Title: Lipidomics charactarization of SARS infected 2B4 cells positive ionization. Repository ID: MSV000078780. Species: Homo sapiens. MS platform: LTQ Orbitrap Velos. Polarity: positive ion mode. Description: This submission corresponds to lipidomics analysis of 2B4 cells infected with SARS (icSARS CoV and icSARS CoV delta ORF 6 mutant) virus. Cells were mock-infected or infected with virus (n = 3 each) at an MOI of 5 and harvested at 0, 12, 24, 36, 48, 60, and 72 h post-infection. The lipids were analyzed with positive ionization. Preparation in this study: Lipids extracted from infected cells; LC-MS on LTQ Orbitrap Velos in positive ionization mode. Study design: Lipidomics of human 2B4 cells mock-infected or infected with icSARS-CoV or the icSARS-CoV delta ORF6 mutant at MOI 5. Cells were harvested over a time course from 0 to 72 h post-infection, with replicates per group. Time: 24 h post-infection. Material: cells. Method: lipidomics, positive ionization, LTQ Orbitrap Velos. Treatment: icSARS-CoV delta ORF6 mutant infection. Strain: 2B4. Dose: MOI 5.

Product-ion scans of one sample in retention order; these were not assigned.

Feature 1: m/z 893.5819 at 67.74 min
m/z|norm. int.
277.2898|1
305.3192|1
319.3719|2
321.3873|1
333.4129|1
339.9928|10
347.3749|1
361.4197|1
375.4210|2
389.4767|1
403.4597|1
405.4814|1
417.4313|1
501.5660|75
519.5555|100
520.3366|1
611.5959|2
635.6482|1
636.5993|2
637.6194|1
808.6556|2
875.2063|1
876.4213|10

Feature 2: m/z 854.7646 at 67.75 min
m/z|norm. int.
240.2874|2
287.2863|2
311.1859|4
312.2998|3
509.5364|58
510.5464|89
549.5402|3
550.5325|6
551.6027|5
569.5717|3
570.5650|5
571.5146|37
572.5176|71
573.5227|21
574.5780|7
575.5306|4
576.5634|8
577.6381|5
578.6044|6
579.6301|2
596.6362|4
597.5491|43
598.5409|100
599.5485|45
600.5548|60
601.5803|18
602.6394|4
609.5607|7
610.5535|16
625.6492|5
626.5764|12
627.5762|5
795.6829|5
796.7335|4
837.8545|4
838.8170|52

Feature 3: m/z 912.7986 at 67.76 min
m/z|norm. int.
121.9806|7
184.0730|36
283.0182|100
284.0221|10
330.0091|8
565.5256|11
613.5179|8
630.5603|10
652.5298|9
668.0449|6
746.0568|8

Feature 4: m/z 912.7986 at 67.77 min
m/z|norm. int.
283.0013|4
287.2315|1
295.2693|2
313.2003|4
315.3038|2
327.2745|1
563.5305|16
565.5422|18
566.5520|11
567.5429|8
577.5503|9
584.5759|2
589.6005|4
591.6304|18
599.5858|2
603.5386|4
611.5092|3
613.5359|10
615.5964|1
624.6323|1
625.5391|13
627.5367|10
629.5856|2
630.6240|3
631.5746|1
632.5450|2
639.5804|22
641.5853|3
651.5602|2
652.6429|11
653.6315|4
827.8020|6
877.8152|5
895.8139|100
897.0095|2
912.7948|58

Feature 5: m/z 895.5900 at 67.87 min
m/z|norm. int.
279.3022|2
319.2868|2
339.9805|10
340.9604|7
342.0829|6
361.3624|2
375.3912|1
389.4615|2
403.4116|1
404.4392|1
501.5476|53
502.5702|44
503.5799|72
519.5701|70
520.5704|48
521.5659|100
549.5341|3
550.5889|2
563.5984|2
565.5889|2
597.7000|3
611.5104|7
612.5485|11
613.5696|8
624.6337|1
625.5611|4
626.5842|5
627.6692|3
635.6163|4
639.5791|5
641.6850|1
810.5632|2
835.7872|3
836.7898|2
877.7758|13
878.7230|16

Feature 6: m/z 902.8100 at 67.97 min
m/z|norm. int.
289.1861|2
313.2621|1
575.6063|1
576.5328|2
577.6686|9
578.5747|19
579.5669|20
600.6226|3
601.5893|10
602.5673|27
603.5746|37
604.5854|10
605.5732|12
606.5670|1
627.5517|4
628.5986|17
629.5893|21
630.5809|2
631.6944|2
867.8451|19
884.8424|2
885.8418|100
886.9036|2

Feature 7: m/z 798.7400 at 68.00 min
m/z|norm. int.
459.3027|2
460.2722|2
495.4838|2
496.4806|7
497.4907|6
523.5425|28
524.5305|92
525.4975|100
526.1173|3
551.5624|14
552.5613|55
553.5438|70
554.4525|1
580.6684|2
581.5908|3
739.6300|1
780.5758|1

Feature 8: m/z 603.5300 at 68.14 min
m/z|norm. int.
135.0671|7
137.1152|2
149.0481|6
151.1321|3
153.1362|2
163.0751|6
165.1632|5
177.1333|2
179.1614|2
189.1961|2
191.1912|3
205.1428|2
237.2327|2
239.2049|2
245.2043|3
247.1796|20
263.1892|7
265.2098|100
266.1708|2
267.2244|3
291.3015|2
303.2964|2
313.3072|3
319.2233|9
321.2404|19
323.2555|2
339.2652|23
341.2881|19
345.3291|2
346.3501|3
347.3620|5
511.5984|3
529.5162|20
547.5790|5
585.4828|7
586.5946|2

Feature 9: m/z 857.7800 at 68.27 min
m/z|norm. int.
184.0015|6
289.2607|2
313.2709|2
314.3420|1
345.3479|2
509.5301|30
510.5153|44
511.1995|2
527.5159|2
535.6355|3
536.5770|4
551.5768|6
573.5886|3
574.5927|1
575.5777|2
584.5887|2
597.6149|4
598.5647|8
599.5284|3
600.6218|7
601.5792|16
602.6216|2
603.5569|1
611.5789|9
612.6013|24
629.5461|1
640.6912|2
798.7793|1
822.6927|1
839.8670|11
840.8287|100
841.8339|2

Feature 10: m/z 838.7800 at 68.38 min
m/z|norm. int.
509.5845|3
523.5591|3
524.5103|8
525.5344|7
535.5166|2
536.5091|6
537.5185|20
538.5284|40
539.5269|40
549.5574|5
550.5516|15
551.5266|27
552.5544|30
553.5329|32
563.5433|22
564.5419|74
565.5417|100
566.5372|6
567.5632|6
577.5560|7
578.5612|31
579.5490|37
591.5916|3
592.5690|16
593.5756|22
653.5789|8
779.7007|4
780.6540|2
820.7509|1
821.8050|17

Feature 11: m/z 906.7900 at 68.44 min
m/z|norm. int.
240.2426|4
355.3843|4
356.3072|4
552.6375|3
561.6841|3
573.6194|19
574.5577|35
578.5888|3
599.5208|17
600.5103|24
602.5641|2
603.5103|2
604.6638|5
605.6192|16
606.6058|18
607.6660|15
621.6264|11
622.5876|17
623.5679|27
624.5760|31
625.5332|7
626.6747|8
627.6121|7
628.5747|12
633.7368|3
635.6863|5
649.5672|100
650.5806|97
651.5964|5
652.5821|6
677.5756|2
678.6382|7
821.5322|7
847.5353|5
888.9224|5
889.8456|18

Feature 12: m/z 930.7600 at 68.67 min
m/z|norm. int.
95.0855|4
133.0951|3
280.7374|4
290.1306|4
351.2313|10
580.5357|13
602.5244|7
624.5114|5
646.4882|15
652.5332|6
674.5190|11
794.6714|3
930.7587|100
